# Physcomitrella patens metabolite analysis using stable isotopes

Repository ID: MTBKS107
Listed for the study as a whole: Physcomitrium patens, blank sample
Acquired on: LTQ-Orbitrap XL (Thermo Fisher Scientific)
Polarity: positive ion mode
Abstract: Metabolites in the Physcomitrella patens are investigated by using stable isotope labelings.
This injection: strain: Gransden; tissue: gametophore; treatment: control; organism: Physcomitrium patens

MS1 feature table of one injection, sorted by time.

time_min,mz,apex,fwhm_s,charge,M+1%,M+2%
39.28,226.155,2.0e4,307,-,-,-
39.33,478.293,5.1e4,11,1,29,-
39.47,393.286,5.3e4,19,1,21,-
39.47,376.260,2.7e4,19,1,21,-
39.47,421.317,2.5e4,19,-,-,-
39.47,477.344,1.9e4,16,-,-,-
39.51,257.190,3.0e4,13,1,23,-
39.51,317.211,1.8e4,16,-,-,-
39.56,404.319,7.2e4,218,-,-,-
39.56,357.246,5.2e4,54,1,17,-
39.60,275.201,7.1e4,16,1,16,-
39.69,1020.320,1.8e4,48,2,63,-
39.91,655.390,1.4e5,13,1,33,5
39.91,672.417,1.3e5,13,1,32,6
39.91,637.379,5.8e4,13,1,26,-
39.91,493.337,2.6e4,13,1,29,-
39.91,475.327,2.0e4,13,1,26,-
39.95,297.242,2.1e4,755,-,-,-
40.00,478.293,3.4e4,13,1,22,-
40.09,638.439,7.0e4,32,1,38,5
40.09,405.323,1.6e4,218,-,-,-
40.13,359.261,7.4e4,350,1,18,-
40.22,288.253,1.2e5,16,1,15,-
40.27,930.606,2.3e4,172,-,-,-
40.27,381.243,1.8e4,130,-,-,-
40.31,615.405,1.7e4,37,-,-,-
40.35,332.331,5.0e4,13,1,28,-
40.35,275.201,1.8e4,16,-,-,-
40.44,392.319,1.7e4,37,1,19,-
40.49,390.303,6.8e4,166,-,-,-
40.53,325.256,1.7e4,495,1,22,-
40.69,526.291,4.3e4,21,1,32,-
40.69,247.596,2.6e4,11,2,33,-
40.69,415.195,2.2e4,13,-,-,-
40.73,516.296,1.4e5,13,1,33,4
40.73,437.193,1.1e5,18,1,26,-
40.73,299.149,9.8e4,13,1,14,-
40.73,119.086,8.5e4,11,-,-,-
40.73,281.138,8.4e4,13,1,13,-
40.73,867.372,8.3e4,13,1,51,12
40.73,453.167,7.1e4,18,1,21,6
40.73,860.458,6.7e4,13,1,51,12
40.73,165.076,6.7e4,13,-,-,-
40.73,488.301,6.5e4,16,1,25,-
40.73,531.274,6.4e4,9,1,33,-
40.73,499.280,5.7e4,13,1,27,-
40.73,397.201,5.6e4,13,1,18,-
40.73,851.398,5.4e4,11,1,59,14
40.73,135.080,4.4e4,13,-,-,-
40.73,295.118,4.1e4,13,1,21,-
40.73,255.582,3.8e4,13,2,28,-
40.73,508.269,2.1e4,18,1,32,-
40.73,485.265,1.6e4,13,1,30,-
40.76,415.201,3.1e4,16,-,-,-
40.76,432.223,3.0e4,16,-,-,-
40.76,515.275,2.8e4,21,1,32,-
40.76,415.229,2.4e4,14,-,-,-
40.76,473.265,2.4e4,21,1,29,-
40.76,446.263,1.9e4,13,-,-,-
40.76,460.255,1.8e4,16,-,-,-
40.76,460.281,1.7e4,18,-,-,-
40.84,456.683,9.7e4,14,2,58,-
40.84,217.180,7.3e4,14,1,12,-
40.84,129.127,6.3e4,14,-,-,-
40.84,587.467,5.9e4,197,-,-,-
40.84,672.416,5.4e4,12,1,29,-
40.84,199.169,3.6e4,14,-,-,-
40.84,256.227,2.2e4,26,-,-,-
40.84,111.117,2.0e4,14,-,-,-
40.84,493.337,1.9e4,12,-,-,-
40.84,415.202,1.8e4,7,-,-,-
40.84,772.572,1.7e4,10,1,53,-
40.88,636.424,4.0e4,34,1,28,-
40.88,655.390,3.1e4,12,1,39,-
41.01,929.603,6.8e4,194,-,-,-
41.01,588.470,2.5e4,180,-,-,-
41.01,289.253,2.4e4,16,1,23,-
41.01,402.394,1.8e4,13,-,-,-
41.05,749.520,5.1e4,175,1,49,14
41.05,314.342,4.7e4,16,1,21,-
41.05,911.573,3.1e4,183,1,62,-
41.19,440.410,8.2e4,14,1,26,-
41.19,497.311,5.3e4,14,1,32,-
41.19,532.348,5.1e4,22,1,32,-
41.23,794.453,2.0e4,22,1,41,-
41.28,928.599,1.3e5,194,-,-,-
41.28,404.319,6.1e4,113,-,-,-
41.28,228.196,2.0e4,78,-,-,-
41.32,867.474,2.5e4,14,1,53,-
41.37,353.269,1.8e4,22,1,23,-
41.41,471.246,1.1e5,80,1,18,3
41.41,112.018,2.0e4,64,-,-,-
41.55,326.378,6.2e4,11,1,19,-
41.55,244.191,3.1e4,70,-,-,-
41.73,664.455,2.0e4,30,1,37,-
41.78,217.180,8.6e4,19,1,10,-
41.78,199.169,6.7e4,17,1,10,-
41.78,835.533,4.1e4,439,-,-,-
41.78,111.117,2.7e4,14,-,-,-
41.78,918.506,2.6e4,14,1,44,-
